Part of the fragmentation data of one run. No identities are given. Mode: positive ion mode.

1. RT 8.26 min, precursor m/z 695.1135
695.120(193) 693.117(404) 638.446(121) 514.457(214) 361.322(95)
360.318(999) 186.079(106) 185.079(248) 184.075(796) 146.990(77)

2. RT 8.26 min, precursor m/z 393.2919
393.295(73) 376.340(103) 364.317(37) 263.184(41) 190.158(44)
184.078(46) 150.026(152) 149.029(999) 111.087(48) 109.111(39)

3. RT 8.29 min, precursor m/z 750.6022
694.454(51) 570.518(54) 570.477(54) 414.261(165) 413.263(999)
413.175(64) 301.135(65) 185.077(85) 184.075(531) 167.051(62)

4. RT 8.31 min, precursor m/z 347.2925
265.267(91) 264.268(677) 242.241(62) 184.074(999) 149.129(53)
137.138(52) 125.003(137) 121.107(93) 105.079(57) 95.090(52)

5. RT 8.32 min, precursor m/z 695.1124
695.108(221) 693.488(92) 693.120(457) 638.455(198) 514.450(243)
360.323(247) 186.081(193) 185.080(356) 184.076(999) 146.990(135)

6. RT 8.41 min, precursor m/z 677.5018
677.494(360) 200.956(52) 185.080(42) 184.076(999) 125.005(29)

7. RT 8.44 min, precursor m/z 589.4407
589.440(999) 587.577(17) 587.481(21) 587.426(32) 545.346(19)
465.237(20) 463.304(23) 195.005(19) 188.068(16) 171.052(23)

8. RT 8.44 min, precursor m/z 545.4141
545.415(999) 543.405(61) 543.362(29) 514.333(27) 420.275(27)
419.275(54) 341.303(34) 293.140(30) 184.884(35) 135.005(71)

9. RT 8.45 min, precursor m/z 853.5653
378.918(21) 185.078(44) 184.076(999)

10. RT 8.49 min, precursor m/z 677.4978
677.495(999) 675.506(30) 200.953(44) 185.077(55) 184.075(804)
125.007(31)

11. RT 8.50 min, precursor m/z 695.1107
695.116(572) 693.529(34) 693.117(999) 692.455(29) 691.496(45)
638.459(43) 514.447(73) 186.075(45) 185.077(74) 184.075(586)

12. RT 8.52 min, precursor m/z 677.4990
677.495(999) 675.508(30) 675.436(19) 674.484(18) 336.927(20)
200.955(82) 185.080(51) 184.075(864) 125.008(23)

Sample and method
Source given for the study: animalia
Instrument: maXis
Preparation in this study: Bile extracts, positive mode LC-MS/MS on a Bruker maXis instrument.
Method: positive mode LC-MS/MS, maXis
Material: bile
Title: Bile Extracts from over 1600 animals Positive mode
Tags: Bile Acids, Animals, Bile Salts
